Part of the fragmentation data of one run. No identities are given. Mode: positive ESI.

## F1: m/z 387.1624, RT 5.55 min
dominant: 136.9184 282.2483 341.1284 342.1307 359.1269 385.2837
major: 145.1167 213.0961 243.2105 297.6902 335.1784 341.1736 364.1440 385.0958

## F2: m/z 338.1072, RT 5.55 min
dominant: 338.1062
minor: 317.1801
trace: 103.0732 105.0340 106.0367 125.9527 168.8043 177.0142 243.1144 281.1812 299.2219 311.9186 317.2126 336.1820

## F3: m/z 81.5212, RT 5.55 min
dominant: 79.0181

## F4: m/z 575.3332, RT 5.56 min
dominant: 573.3526
major: 95.0853 187.1337 203.1391 227.1289 245.2080 265.0988 296.6826 337.1060 467.2093 555.3260 556.4923 557.3358 557.3743

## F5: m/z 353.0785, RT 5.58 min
dominant: 353.0801
major: 97.0646 107.0483 133.0990 173.0877 179.0913 183.0932 261.2539 291.1483 295.0621 322.0443 322.7403 335.0622 351.2113

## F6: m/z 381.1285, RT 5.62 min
dominant: 381.1303
minor: 141.0860 151.1113 157.0579 165.0887 246.7917 254.1502 294.2018 304.0205 349.7042 359.1914 365.2751 365.3587 375.1815

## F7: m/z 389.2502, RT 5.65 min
dominant: 227.1308 245.1398
major: 93.0718 121.0353 201.1528 203.1218 238.0696 247.1389 272.1641 277.1717 371.2380 372.6710 387.1499 387.6938

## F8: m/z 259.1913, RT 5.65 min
dominant: 95.0847 201.1322 243.2132
major: 97.0996 99.0834 121.0484 171.1042 172.9068 195.0971 202.1880 225.1766 230.1345 239.1320 241.1776

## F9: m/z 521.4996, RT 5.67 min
dominant: 189.0362 201.1659 209.1552 233.1235 251.1103 327.3123 343.2027 346.1478 399.1952 512.3022
major: 157.1025 179.1360 461.2848 469.3550

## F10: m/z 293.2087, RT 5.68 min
dominant: 293.2076
major: 137.0971 151.0699 152.0684 154.0827 173.1294 213.1099 221.1237 227.0543 235.0401 249.1396 261.1124 263.1723 270.1612

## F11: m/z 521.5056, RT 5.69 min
dominant: 143.1074 179.1045 215.9604 237.1140 240.2620 360.2889 387.7297 498.2238 503.3173 519.3092
major: 109.0256 163.1092 361.2857 408.1264

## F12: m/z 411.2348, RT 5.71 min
dominant: 142.9483 199.0688 243.0917 268.1493 273.2843 284.1628 331.2236 335.1497 357.1605 365.0668 393.2764 402.2088 409.2842 409.3647

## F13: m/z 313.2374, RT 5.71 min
dominant: 141.1246 149.0577 277.2116 295.2236 311.1857
major: 97.1096 125.1198 136.1203 139.0817 200.1726 214.1678 235.1318 249.2058 295.0008

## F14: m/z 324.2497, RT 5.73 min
dominant: 324.2543
minor: 91.0483 147.1086 153.1217 222.1059 249.1519 263.0946 263.2430 264.1920 269.0055 271.1846 305.0473 305.1202 306.2115

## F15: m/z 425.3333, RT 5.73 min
dominant: 306.2786
major: 307.2769 409.3193 425.3327
minor: 133.0893 145.1022 177.1119 224.1310 230.1920 259.0028 349.3176 355.1451 423.2007 423.2344

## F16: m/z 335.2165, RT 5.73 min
dominant: 253.2148 335.2128
major: 107.0975 121.1032 150.0623 151.1088 163.1116 216.1297 247.1915 253.1275 255.2732 257.1570 294.2325 295.1334

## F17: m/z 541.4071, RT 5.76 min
dominant: 85.1009 89.0618 231.2307
major: 81.0703 99.1132 111.1026 133.0837 152.1098 169.1975 209.1208 232.2382 368.9961 507.5052 523.3216

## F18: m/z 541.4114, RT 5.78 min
dominant: 169.1920 199.1688
major: 85.0992 93.0719 100.0482 127.1472 163.1099 184.0706 209.1535 217.0043 231.2260 231.2699 246.1362 423.3573

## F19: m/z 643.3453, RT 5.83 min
dominant: 253.2111
major: 254.2143
minor: 89.0544 176.1476 201.1457 229.1797 234.1538 243.1435 252.9757 294.2460 333.1643 333.2122 334.1707 335.1762

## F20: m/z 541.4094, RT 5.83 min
dominant: 207.0963 231.2249 498.5049
major: 125.0995 168.9721 171.1938 199.1710 217.1145 227.1588 309.1683 407.2772 507.3876 535.8700 539.3011

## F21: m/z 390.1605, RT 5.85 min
dominant: 367.1425
major: 204.9620 259.1500 287.1863 305.1970 311.2516 385.1487 385.1865 386.1636
minor: 237.1046 243.1604 257.1314 258.1908 285.1717

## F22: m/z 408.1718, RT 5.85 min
dominant: 287.1894 367.1525
major: 107.0852 121.0660 169.1220 187.1390 207.1306 222.1178 243.1637 275.1996 288.2212 363.2035 385.1461 406.2566

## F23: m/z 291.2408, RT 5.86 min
dominant: 145.0840 161.0598 170.0462
major: 97.1016 105.0665 107.0914 141.1214 149.1311 208.2020 222.1118 231.1944 245.1113 249.2460 258.1269

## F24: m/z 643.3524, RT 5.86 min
dominant: 253.2137
major: 333.1738
minor: 89.0619 118.0884 149.0923 189.1103 191.0672 203.1390 254.2158 255.1406 256.1442 263.1559 272.8239 641.3611

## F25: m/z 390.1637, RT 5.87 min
dominant: 199.1665 287.1903
major: 83.0837 187.1308 195.1194 225.1456 233.0692 241.1481 243.1700 247.7294 286.1225 305.1953 367.1418 386.1573

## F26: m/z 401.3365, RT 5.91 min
dominant: 282.2788
major: 283.2809 296.2913 401.3373
minor: 281.2462 297.2975 399.3529
trace: 125.0975 141.1239 270.2390 270.2886 284.2890 383.2951 390.2113

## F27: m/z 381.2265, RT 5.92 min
dominant: 381.2302
minor: 109.1024 201.1579 221.2153 291.1990 307.6640 310.7821 353.1777 379.2063
trace: 111.8520 133.0828 161.1349 205.1102 379.1582

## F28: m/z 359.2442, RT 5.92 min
dominant: 217.1441
major: 97.1037 105.0299 119.0904 125.0952 171.1463 180.0821 183.1361 189.1135 190.1260 325.2386 359.2430
minor: 172.0586 199.1611

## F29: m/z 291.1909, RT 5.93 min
dominant: 193.1245
major: 135.1108 165.1261 173.9857 174.1247 184.0761 219.1299 221.1473 237.2211 245.2018 267.1635 270.1448 279.1747 291.1890

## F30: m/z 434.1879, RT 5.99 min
dominant: 411.1703
major: 297.2395 331.2123 393.1565
minor: 225.1494 243.1633 259.1549 269.1750 313.2081 332.2225 394.1712 412.1723 413.1713 429.1848

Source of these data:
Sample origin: Homo sapiens
Mass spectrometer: maXis
Preparation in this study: Moist swabs (50% ethanol) extracted in ethanol-water 1:1; reverse phase C18 LC, positive electrospray on a maXis Impact HD QTOF; amitriptyline as internal standard.
Sample: extract: ethanol-water (1:1); clinical group: healthy; material: skin swab, index finger; method: C18 reverse phase, ESI positive, maXis Impact HD
Project: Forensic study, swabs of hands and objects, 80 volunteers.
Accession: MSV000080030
